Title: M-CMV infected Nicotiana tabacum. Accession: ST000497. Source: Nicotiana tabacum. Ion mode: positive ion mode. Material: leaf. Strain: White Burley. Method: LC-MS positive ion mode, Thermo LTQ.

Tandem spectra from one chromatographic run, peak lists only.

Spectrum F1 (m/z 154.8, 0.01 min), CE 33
136.9, 100
136.0, 84
108.9, 21
110.0, 13
155.0, 10
122.9, 9
127.0, 8
126.1, 7
94.9, 6
138.0, 6
111.1, 3
96.8, 3
121.8, 3
108.0, 3

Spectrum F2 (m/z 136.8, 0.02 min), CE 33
118.8, 100
118.1, 6
136.9, 4

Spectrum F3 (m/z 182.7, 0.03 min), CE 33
135.0, 100
163.8, 74
134.0, 71
164.9, 44
136.0, 36
166.1, 14
104.9, 12
133.1, 9
136.9, 8
155.1, 7
151.0, 5
154.2, 4
161.8, 3
146.9, 3

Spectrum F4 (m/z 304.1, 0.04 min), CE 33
287.1, 100
286.4, 35
199.1, 23
285.3, 3
111.0, 3

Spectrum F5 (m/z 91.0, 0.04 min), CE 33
90.9, 100
72.8, 8
61.9, 4

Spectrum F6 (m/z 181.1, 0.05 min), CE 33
133.9, 100
133.0, 63
163.0, 33
135.0, 28
161.9, 6
163.9, 6
136.0, 3
132.0, 3
149.0, 3

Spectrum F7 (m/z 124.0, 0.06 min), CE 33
106.9, 100
123.9, 63
67.8, 10
94.9, 3
79.0, 2
56.9, 2

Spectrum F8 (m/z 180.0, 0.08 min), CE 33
163.0, 100
132.9, 71
134.0, 62
162.1, 27
160.9, 23
134.9, 19
132.2, 19
146.9, 17
151.0, 9
123.0, 6
152.2, 4
180.1, 4
148.0, 3
136.0, 3

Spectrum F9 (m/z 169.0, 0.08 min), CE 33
141.0, 100
151.0, 61
149.9, 33
152.1, 18
121.9, 10
140.0, 9
123.1, 8
133.0, 3
109.0, 3
131.8, 3

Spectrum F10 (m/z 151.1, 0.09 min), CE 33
122.9, 100
132.9, 49
131.8, 34
151.0, 33
124.0, 15
107.0, 6
109.0, 4
130.9, 3
89.0, 3
133.8, 3
149.0, 3
105.0, 2

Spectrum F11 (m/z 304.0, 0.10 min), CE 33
287.0, 100
199.0, 25
286.3, 22
111.0, 2

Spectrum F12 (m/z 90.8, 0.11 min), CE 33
90.9, 100
72.8, 9
61.9, 6
74.0, 2

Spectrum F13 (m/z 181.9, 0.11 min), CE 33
134.0, 100
133.0, 57
135.0, 43
163.8, 27
163.2, 11
135.9, 7
165.0, 4
161.9, 3
149.0, 3

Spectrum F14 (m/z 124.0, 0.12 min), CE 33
107.0, 100
123.9, 65
67.9, 10
105.9, 5
95.0, 3

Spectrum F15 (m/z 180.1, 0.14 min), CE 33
162.9, 100
132.9, 59
134.0, 57
161.9, 19
135.0, 16
160.9, 12
132.0, 7
150.9, 7
147.0, 5
180.1, 3
152.0, 3
123.1, 3

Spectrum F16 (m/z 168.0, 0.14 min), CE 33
149.9, 100
151.1, 61
149.0, 54
121.0, 30
140.1, 21
121.9, 15
134.8, 14
139.1, 10
123.0, 6
168.0, 4
132.0, 4
136.0, 3
131.1, 3
109.0, 3

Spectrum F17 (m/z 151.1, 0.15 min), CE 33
123.0, 100
132.8, 47
131.8, 47
151.0, 35
124.0, 13
122.0, 12
131.1, 5
108.8, 5
107.0, 5
149.3, 4
89.0, 4
134.0, 3
105.0, 3

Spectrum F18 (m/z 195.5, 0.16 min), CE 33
163.0, 100
177.1, 48
178.0, 28
164.0, 24
179.0, 14
135.1, 11
150.9, 8
148.9, 8
167.1, 6
133.0, 6
138.2, 6
88.9, 6
150.0, 5
134.0, 5

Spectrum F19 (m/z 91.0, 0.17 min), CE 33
91.0, 100
73.0, 10
61.9, 4
73.8, 4

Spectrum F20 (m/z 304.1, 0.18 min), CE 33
286.8, 100
199.0, 17
285.6, 3
111.1, 2

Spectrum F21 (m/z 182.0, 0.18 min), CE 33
134.0, 100
133.0, 47
135.0, 41
164.0, 31
163.2, 9
136.0, 6
165.1, 4
162.0, 2
148.9, 2

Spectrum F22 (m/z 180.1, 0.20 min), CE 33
163.0, 100
134.0, 79
132.9, 65
134.9, 20
161.9, 20
161.0, 19
131.9, 9
151.1, 9
147.0, 6
123.1, 4
180.1, 4
152.1, 3
137.0, 2
135.9, 2

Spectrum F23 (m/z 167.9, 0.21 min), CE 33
149.9, 100
150.9, 56
149.0, 35
121.0, 28
140.0, 17
122.0, 14
138.9, 11
134.9, 10
123.1, 8
168.1, 4
131.1, 3
84.1, 3
124.1, 3
131.9, 3

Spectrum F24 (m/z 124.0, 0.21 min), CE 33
107.0, 100
123.9, 56
67.8, 10
106.0, 5
95.0, 2
78.8, 2

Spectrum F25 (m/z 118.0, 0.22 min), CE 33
118.0, 100
99.9, 4
71.9, 4
100.9, 3
98.8, 2
85.0, 2
74.8, 2
88.9, 1
85.9, 1

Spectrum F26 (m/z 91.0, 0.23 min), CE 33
91.0, 100
72.9, 11
74.1, 4

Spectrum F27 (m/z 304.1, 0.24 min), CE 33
286.9, 100
199.0, 17
286.1, 11

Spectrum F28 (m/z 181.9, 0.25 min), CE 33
134.0, 100
132.9, 50
135.0, 43
163.9, 34
162.9, 7
136.0, 6
165.1, 4
162.0, 3
148.7, 2

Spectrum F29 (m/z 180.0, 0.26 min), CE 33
163.1, 100
133.0, 57
134.1, 48
162.1, 32
135.0, 17
160.9, 17
146.9, 11
151.0, 10
132.0, 10
122.9, 5
152.0, 4
180.1, 3

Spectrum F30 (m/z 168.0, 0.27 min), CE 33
149.9, 100
151.0, 45
149.2, 29
121.0, 24
140.1, 16
122.1, 14
139.0, 8
135.0, 6
123.0, 5
167.9, 4
132.0, 4
107.0, 4
148.4, 3
125.0, 3

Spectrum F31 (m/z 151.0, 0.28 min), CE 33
122.9, 100
133.0, 46
131.9, 43
151.0, 39
124.0, 16
122.1, 16
131.3, 6
134.0, 5
107.0, 4
108.9, 4
149.3, 3
89.1, 3
105.0, 3

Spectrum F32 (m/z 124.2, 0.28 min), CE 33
106.9, 100
123.9, 50
67.9, 7
105.9, 3
94.9, 2

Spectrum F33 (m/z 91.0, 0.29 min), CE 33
90.9, 100
72.9, 11
61.9, 3
74.0, 3

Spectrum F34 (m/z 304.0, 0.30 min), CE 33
286.7, 100
199.1, 21
285.5, 3

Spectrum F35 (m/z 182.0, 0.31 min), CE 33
134.1, 100
133.1, 49
135.0, 39
163.9, 23
163.3, 10
136.0, 6
165.0, 4
161.9, 4
149.0, 3
160.9, 2

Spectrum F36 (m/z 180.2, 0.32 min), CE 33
133.9, 100
163.0, 78
132.9, 71
135.0, 26
162.0, 16
160.9, 8
132.1, 6
151.0, 4
180.1, 3
123.2, 3
152.0, 3
135.9, 2

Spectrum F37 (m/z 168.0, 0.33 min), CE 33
149.9, 100
151.1, 57
148.9, 32
121.0, 25
139.9, 20
122.0, 14
138.8, 8
134.9, 6
123.0, 4
168.0, 3
83.9, 3
107.0, 3
130.1, 2
132.1, 2

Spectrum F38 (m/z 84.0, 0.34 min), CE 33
83.8, 100

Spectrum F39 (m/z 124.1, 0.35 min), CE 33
106.9, 100
124.0, 54
67.9, 9
106.1, 5
94.9, 2

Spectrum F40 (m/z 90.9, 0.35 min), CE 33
91.0, 100
73.0, 11
61.8, 5
73.9, 3
72.0, 2

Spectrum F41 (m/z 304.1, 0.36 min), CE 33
286.7, 100
199.1, 18
111.1, 2

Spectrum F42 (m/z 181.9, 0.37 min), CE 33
134.1, 100
133.1, 47
135.0, 38
164.0, 18
163.2, 9
136.1, 5
165.1, 3
162.0, 3

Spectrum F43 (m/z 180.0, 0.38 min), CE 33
163.1, 100
133.1, 57
134.1, 45
162.0, 23
160.9, 18
135.0, 17
132.0, 14
151.0, 10
146.9, 8
123.0, 6
152.0, 4
180.1, 3
148.1, 2
149.9, 2

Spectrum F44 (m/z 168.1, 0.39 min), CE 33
149.9, 100
151.1, 57
149.0, 23
120.9, 19
140.2, 16
122.0, 12
139.0, 9
123.0, 7
168.2, 4
135.1, 4
85.0, 3
124.9, 2

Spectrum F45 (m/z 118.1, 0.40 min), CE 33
117.9, 100
99.9, 5
71.8, 4
101.0, 3
98.9, 3
74.9, 2
74.1, 1
85.0, 1
89.9, 1

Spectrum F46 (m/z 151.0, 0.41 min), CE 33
123.1, 100
132.8, 39
131.8, 37
151.0, 34
122.1, 15
124.0, 14
106.9, 5
108.8, 5
149.4, 5
131.1, 5
88.9, 4
134.0, 3
105.0, 2

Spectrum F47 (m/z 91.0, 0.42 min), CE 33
90.8, 100
73.0, 12
74.0, 2

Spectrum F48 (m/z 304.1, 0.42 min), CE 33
286.9, 100
199.0, 20
286.1, 14

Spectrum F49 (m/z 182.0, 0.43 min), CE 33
134.0, 100
133.0, 46
135.0, 44
164.0, 29
163.1, 8
136.1, 6
165.0, 4
162.0, 3
148.9, 2
160.9, 2

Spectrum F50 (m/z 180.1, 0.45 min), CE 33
162.9, 100
134.0, 81
132.9, 65
135.1, 22
161.9, 20
160.9, 15
132.0, 6
151.0, 6
123.0, 4
152.1, 3
147.1, 2
180.1, 2
145.1, 2

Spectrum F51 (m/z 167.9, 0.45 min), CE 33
149.9, 100
151.0, 54
148.9, 35
121.0, 32
140.0, 18
139.0, 14
122.1, 14
123.1, 9
134.9, 6
131.9, 5
125.0, 5
83.9, 4
106.9, 3
167.9, 3

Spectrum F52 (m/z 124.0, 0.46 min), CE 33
106.9, 100
123.9, 51
67.9, 9
95.0, 3

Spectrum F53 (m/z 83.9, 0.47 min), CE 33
83.9, 100
83.0, 9

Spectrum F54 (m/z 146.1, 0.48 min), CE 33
129.1, 100
71.8, 46
74.8, 24
112.0, 13
146.1, 6
126.9, 5
57.9, 3
128.0, 2

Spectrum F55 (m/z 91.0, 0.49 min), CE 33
90.9, 100
73.0, 8
61.8, 4
72.1, 3
74.0, 3

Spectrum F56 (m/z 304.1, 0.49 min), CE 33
286.8, 100
199.2, 19
286.2, 17
111.1, 2

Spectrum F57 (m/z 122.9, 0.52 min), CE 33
104.9, 100
122.9, 18

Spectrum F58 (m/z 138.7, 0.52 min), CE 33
121.0, 100
139.0, 88
92.8, 58
119.9, 30
129.5, 17
111.0, 10
94.9, 10
68.9, 8
94.0, 8
96.9, 8
109.9, 6
82.8, 4
101.0, 3
122.0, 3

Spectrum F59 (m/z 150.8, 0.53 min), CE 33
132.7, 100
150.9, 8
123.1, 3

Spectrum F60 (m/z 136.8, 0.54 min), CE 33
137.1, 100
117.9, 51
93.0, 31
119.0, 18
108.8, 15
88.8, 13
89.9, 13
107.9, 12
91.0, 10
95.0, 5
117.1, 4
116.1, 3

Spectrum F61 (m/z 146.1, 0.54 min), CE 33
129.0, 100
71.9, 45
74.9, 26
111.9, 14
114.8, 8
146.0, 4
57.8, 3
100.9, 2

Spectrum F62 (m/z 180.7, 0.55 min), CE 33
134.0, 100
133.0, 58
135.0, 49
161.9, 30
148.0, 24
163.0, 21
149.0, 8
153.0, 6
165.8, 5
132.1, 4
152.1, 4
84.8, 3
181.1, 3
147.0, 2

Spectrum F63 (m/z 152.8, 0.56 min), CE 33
135.0, 100
133.8, 83
124.0, 10
152.8, 8
125.0, 4
132.8, 3
108.9, 3
107.9, 3
143.3, 2
135.9, 2

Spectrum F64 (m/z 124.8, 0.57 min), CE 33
106.8, 100
125.0, 14
92.9, 4
96.9, 2
95.9, 2

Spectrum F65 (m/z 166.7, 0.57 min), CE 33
148.9, 100
134.9, 25
166.7, 7
120.9, 4
139.0, 3
152.9, 3

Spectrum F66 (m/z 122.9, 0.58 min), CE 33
104.9, 100
122.9, 7
104.0, 6

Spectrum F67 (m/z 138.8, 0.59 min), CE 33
92.7, 100
121.0, 46
139.1, 45
119.8, 13
111.0, 12
94.9, 7
68.9, 7
110.1, 6
93.9, 4
127.0, 4
108.9, 4
129.7, 3
83.0, 2

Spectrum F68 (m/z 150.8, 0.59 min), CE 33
133.0, 100
132.3, 16
150.9, 8

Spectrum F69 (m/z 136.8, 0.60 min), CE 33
136.9, 100
117.8, 64
118.9, 42
92.9, 28
108.9, 27
88.7, 16
89.8, 10
108.0, 9
94.9, 8
116.9, 4
115.9, 4

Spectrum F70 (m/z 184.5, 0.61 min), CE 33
156.9, 100
156.0, 91
139.8, 77
140.9, 66
138.9, 36
174.9, 27
152.9, 24
167.0, 21
173.9, 20
166.0, 19
84.8, 13
151.9, 13
138.2, 11
155.0, 8

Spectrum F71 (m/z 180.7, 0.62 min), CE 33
134.0, 100
161.9, 82
133.0, 73
134.9, 58
163.0, 54
147.9, 45
148.9, 19
152.9, 7
147.0, 7
165.8, 6
180.8, 5
166.9, 4
131.8, 4
151.8, 3

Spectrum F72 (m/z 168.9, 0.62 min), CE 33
122.9, 100

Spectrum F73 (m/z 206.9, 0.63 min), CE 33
122.7, 100

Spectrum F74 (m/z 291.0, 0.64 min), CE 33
206.9, 100

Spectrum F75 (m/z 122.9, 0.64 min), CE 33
122.8, 100
104.0, 1
83.9, 1
115.1, 1
61.9, 1

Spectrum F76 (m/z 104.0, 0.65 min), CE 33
104.0, 100

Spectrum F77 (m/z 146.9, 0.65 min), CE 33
129.9, 100

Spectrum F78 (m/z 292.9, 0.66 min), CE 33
146.9, 100
129.9, 9
106.0, 2

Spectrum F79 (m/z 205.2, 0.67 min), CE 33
187.1, 100
170.1, 38
186.1, 10
169.2, 8
187.9, 5

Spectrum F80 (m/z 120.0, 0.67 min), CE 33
101.8, 100
73.8, 90
119.9, 67

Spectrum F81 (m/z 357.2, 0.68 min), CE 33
339.2, 100
338.4, 26
169.8, 6
337.6, 2

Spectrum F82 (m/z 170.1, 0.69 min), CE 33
151.9, 100
77.9, 98
73.9, 35
150.9, 17
123.0, 12
141.0, 12
134.0, 8
153.1, 6
56.0, 4
102.0, 3
78.9, 3

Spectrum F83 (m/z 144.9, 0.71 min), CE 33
126.9, 100
84.9, 10
97.0, 8
98.9, 7
97.9, 4
125.9, 3
72.9, 3
144.9, 3
128.0, 2

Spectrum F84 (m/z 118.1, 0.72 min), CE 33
117.9, 100
99.9, 82
100.9, 10
86.9, 6

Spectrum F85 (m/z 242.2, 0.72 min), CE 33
80.0, 100

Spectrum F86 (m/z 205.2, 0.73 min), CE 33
187.2, 100
170.0, 37
186.2, 20
169.3, 8
188.1, 5

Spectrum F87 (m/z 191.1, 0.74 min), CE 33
173.1, 100
174.0, 35
61.8, 21

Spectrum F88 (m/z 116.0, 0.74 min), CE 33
115.8, 100
69.9, 44

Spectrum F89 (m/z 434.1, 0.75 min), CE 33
417.0, 100
255.1, 63
416.4, 20

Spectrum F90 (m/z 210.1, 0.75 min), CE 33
193.0, 100

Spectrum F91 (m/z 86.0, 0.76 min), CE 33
85.9, 100
85.0, 3
